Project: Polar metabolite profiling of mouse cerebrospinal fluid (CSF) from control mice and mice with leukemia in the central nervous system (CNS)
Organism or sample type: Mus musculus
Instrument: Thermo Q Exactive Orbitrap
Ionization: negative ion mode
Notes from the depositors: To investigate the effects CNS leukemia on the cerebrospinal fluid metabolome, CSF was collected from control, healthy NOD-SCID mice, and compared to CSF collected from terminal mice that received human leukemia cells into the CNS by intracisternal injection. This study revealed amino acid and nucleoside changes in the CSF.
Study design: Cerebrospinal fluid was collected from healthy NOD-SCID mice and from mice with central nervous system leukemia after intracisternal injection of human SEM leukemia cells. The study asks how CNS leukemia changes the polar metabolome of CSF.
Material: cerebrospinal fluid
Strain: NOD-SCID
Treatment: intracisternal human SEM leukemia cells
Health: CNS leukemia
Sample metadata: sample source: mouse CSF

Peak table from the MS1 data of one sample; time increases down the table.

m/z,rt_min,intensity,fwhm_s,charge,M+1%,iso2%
422.004,9.62,1.9e6,8,-,-,-
255.015,9.62,8.6e5,13,-,-,-
185.987,9.62,7.5e5,13,-,-,-
188.057,9.62,6.5e5,24,-,-,-
184.025,9.62,5.9e5,46,-,-,-
337.089,9.62,5.3e5,20,-,-,-
375.999,9.62,4.8e5,11,-,-,-
348.057,9.62,4.6e5,14,-,-,-
100.012,9.62,4.5e5,13,-,-,-
337.078,9.62,4.2e5,37,-,-,-
324.094,9.62,4.1e5,11,-,-,-
239.020,9.62,4.1e5,4,-,-,-
229.047,9.62,4.1e5,6,-,-,-
229.977,9.65,4.5e6,13,-,-,-
291.073,9.65,4.4e6,14,1,13,-
243.015,9.65,1.6e6,11,-,-,-
171.030,9.65,1.3e6,70,-,-,-
278.052,9.65,5.8e5,16,-,-,-
197.057,9.65,4.9e5,10,-,-,-
381.068,9.65,4.5e5,11,-,-,-
118.999,9.65,4.1e5,10,-,-,-
333.028,9.68,4.4e6,35,1,12,-
465.070,9.68,1.6e6,29,-,-,-
271.046,9.68,1.0e6,32,-,-,-
350.042,9.68,9.8e5,16,-,-,-
321.028,9.68,7.2e5,47,-,-,-
200.986,9.68,5.5e5,37,-,-,-
483.080,9.68,4.8e5,14,-,-,-
352.042,9.68,4.6e5,18,-,-,-
216.051,9.68,4.5e5,19,-,-,-
108.046,9.68,4.1e5,45,-,-,-
250.057,9.68,4.0e5,8,-,-,-
463.054,9.70,9.1e5,15,1,26,-
427.055,9.70,2.5e6,12,1,14,-
419.068,9.70,1.9e6,14,1,12,-
371.048,9.70,1.6e6,19,-,-,-
383.064,9.70,1.4e6,16,-,-,-
332.032,9.70,1.1e6,17,-,-,-
397.044,9.70,9.4e5,18,-,-,-
172.025,9.70,8.3e5,33,-,-,-
382.101,9.70,7.5e5,9,-,-,-
191.011,9.70,6.5e5,18,-,-,-
315.036,9.70,6.4e5,21,-,-,-
131.024,9.70,6.3e5,22,-,-,-
191.013,9.70,5.4e5,16,-,-,-
129.024,9.70,4.6e5,10,-,-,-
352.058,9.70,4.6e5,13,-,-,-
353.037,9.70,4.4e5,18,-,-,-
343.031,9.70,4.0e5,25,-,-,-
408.048,9.72,2.4e6,13,-,-,-
381.049,9.72,2.3e6,16,-,-,-
426.058,9.72,4.5e5,11,-,-,-
74.025,9.73,3.7e6,18,-,-,-
104.035,9.73,3.6e6,30,-,-,-
304.068,9.73,3.0e6,20,1,15,-
292.068,9.73,2.9e6,20,1,11,-
153.067,9.73,2.2e6,108,-,-,-
219.051,9.73,1.4e6,35,-,-,-
135.025,9.73,7.8e5,19,-,-,-
402.061,9.73,7.4e5,11,1,11,-
295.067,9.73,7.3e5,27,-,-,-
435.060,9.73,6.3e5,23,-,-,-
288.084,9.73,6.2e5,13,-,-,-
191.029,9.73,5.8e5,10,-,-,-
481.065,9.73,5.6e5,7,-,-,-
170.046,9.73,5.6e5,18,-,-,-
523.075,9.73,5.3e5,28,-,-,-
213.041,9.73,5.1e5,32,-,-,-
101.044,9.73,4.9e5,16,-,-,-
142.008,9.73,4.2e5,29,-,-,-
205.036,9.73,4.1e5,13,-,-,-
257.031,9.76,1.2e6,19,-,-,-
406.072,9.76,7.8e5,19,-,-,-
108.042,9.76,7.5e5,19,-,-,-
389.073,9.76,6.9e5,37,-,-,-
495.081,9.76,6.6e5,19,-,-,-
380.053,9.76,5.8e5,13,-,-,-
214.049,9.76,5.3e5,10,-,-,-
156.030,9.76,5.0e5,33,-,-,-
237.125,9.76,4.5e5,16,-,-,-
259.046,9.78,1.6e6,21,1,14,-
321.047,9.78,3.7e6,25,1,15,-
339.960,9.78,3.0e6,16,-,-,-
297.883,9.78,6.2e5,40,-,-,-
100.988,9.78,5.0e5,10,-,-,-
118.015,9.78,4.6e5,21,-,-,-
239.020,9.78,4.2e5,8,-,-,-
317.052,9.80,7.4e5,19,-,-,-
197.996,9.81,8.1e5,38,-,-,-
197.979,9.81,7.5e5,13,-,-,-
650.042,9.81,6.0e5,30,-,-,-
120.067,9.81,4.7e5,43,-,-,-
207.051,9.81,4.5e5,35,-,-,-
88.012,9.81,4.4e5,21,-,-,-
364.089,9.81,4.1e5,24,-,-,-
405.068,9.84,4.4e6,19,-,-,-
174.041,9.84,2.3e6,14,-,-,-
410.103,9.84,2.1e6,19,-,-,-
174.088,9.84,1.9e6,13,-,-,-
322.079,9.84,8.3e5,30,-,-,-
